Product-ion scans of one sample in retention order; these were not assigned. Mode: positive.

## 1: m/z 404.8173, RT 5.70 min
60.772 36
76.445 14
95.086 19
114.518 17
215.958 100

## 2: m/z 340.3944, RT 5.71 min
57.071 1
60.081 1
215.758 1
340.394 100

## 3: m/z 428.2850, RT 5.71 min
85.029 1
217.244 1
311.296 1
325.330 1
372.222 2
428.284 100

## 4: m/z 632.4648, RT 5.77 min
60.978 100
60.981 65
72.919 60
614.617 84

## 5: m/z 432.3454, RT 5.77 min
60.982 72
89.060 82
133.086 41
149.135 36
182.818 41
225.926 38
274.214 63
302.172 100
310.729 36

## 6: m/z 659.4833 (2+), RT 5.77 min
96.434 11
110.866 9
117.092 10
133.086 100
177.112 43
198.739 9
217.414 9
221.138 12
703.640 12
798.668 10

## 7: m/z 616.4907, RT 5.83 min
60.973 1
89.060 1
133.086 1
214.815 4
318.241 1
319.224 10
320.256 24
334.234 1
335.238 1
616.493 100

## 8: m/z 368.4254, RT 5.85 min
60.081 1
368.425 100

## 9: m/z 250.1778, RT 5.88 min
60.977 2
91.055 25
204.193 2
250.177 100

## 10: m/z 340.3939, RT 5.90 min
60.081 1
60.920 1
214.980 2
340.394 100

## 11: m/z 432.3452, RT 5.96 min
77.943 16
89.060 32
101.012 12
133.086 18
253.063 12
274.215 42
279.136 15
302.205 27
413.349 15
432.339 100

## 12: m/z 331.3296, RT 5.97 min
216.756 1
290.303 100
308.313 2
331.332 2

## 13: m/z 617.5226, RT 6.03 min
60.961 1
217.022 1
319.224 2
320.224 1
320.261 4
321.260 4
336.251 12
338.269 1
617.518 100

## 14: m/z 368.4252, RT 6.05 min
60.081 1
368.425 100

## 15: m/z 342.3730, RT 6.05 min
57.070 2
58.066 25
60.981 1
62.061 4
71.086 1
85.101 1
97.101 1
128.129 1
205.083 1
271.106 1
284.295 7
324.326 1
324.363 8
342.372 100

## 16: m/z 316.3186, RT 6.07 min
51.007 1
77.008 1
107.125 1
216.949 2
316.319 100

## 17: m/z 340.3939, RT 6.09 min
60.081 1
214.958 1
214.984 1
340.394 100

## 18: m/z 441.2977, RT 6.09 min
71.086 4
90.977 4
119.086 5
197.852 3
315.158 7
387.106 3
441.296 100

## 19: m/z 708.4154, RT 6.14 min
88.113 100
89.060 3
154.153 2
215.758 14
288.964 2
302.168 3
532.841 2

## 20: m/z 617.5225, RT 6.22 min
60.971 1
60.973 1
89.060 1
214.815 4
319.224 1
320.258 2
321.260 2
336.251 16
338.267 1
617.522 100

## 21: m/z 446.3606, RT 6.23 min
100.922 31
131.110 26
278.855 26
302.180 77
446.360 100

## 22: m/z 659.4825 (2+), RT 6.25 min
102.068 12
110.319 9
117.092 13
133.086 100
177.112 39
221.138 12
652.225 11

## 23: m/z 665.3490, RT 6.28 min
59.050 100
60.976 70
89.060 35
115.112 38
224.167 27
462.746 41

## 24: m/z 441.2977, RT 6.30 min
57.986 4
62.884 4
64.926 3
88.113 4
111.045 3
119.086 5
302.866 4
315.156 9
333.341 4
441.296 100

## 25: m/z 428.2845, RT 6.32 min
60.980 1
112.131 1
302.154 1
311.292 1
325.328 1
372.222 2
428.284 100

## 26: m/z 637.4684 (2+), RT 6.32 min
89.060 39
97.102 3
100.338 3
133.086 27
177.112 11
214.766 31
265.166 4
328.211 3
337.022 13
393.087 18
469.116 4
525.180 33
581.242 100
705.280 4

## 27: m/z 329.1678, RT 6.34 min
54.023 1
60.982 2
62.061 2
175.945 1
268.264 3
313.052 2
329.168 100

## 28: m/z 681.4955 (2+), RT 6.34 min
101.660 13
102.068 13
117.091 22
124.081 21
133.086 100
177.112 42
199.126 12
221.137 12
302.207 14
385.259 12
509.186 32
565.245 12
1149.322 13
1255.435 13

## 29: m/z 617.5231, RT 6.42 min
320.258 1
336.251 11
336.297 1
338.268 1
617.523 100

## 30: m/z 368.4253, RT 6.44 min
60.081 1
368.425 100

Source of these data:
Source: Mus musculus
MS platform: Thermo Q Exactive HF-X Orbitrap
Preparation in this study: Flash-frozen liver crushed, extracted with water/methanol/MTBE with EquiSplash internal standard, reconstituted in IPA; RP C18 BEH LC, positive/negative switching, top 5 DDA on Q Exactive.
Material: liver
Extract: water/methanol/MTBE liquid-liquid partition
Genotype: p53 K316P mutant
Strain: C57BL/6J
Method: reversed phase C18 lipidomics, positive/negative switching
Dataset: p53 K316P mutation results in increased liver triglyceride levels and increased rates of de novo lipogenesis.
Accession: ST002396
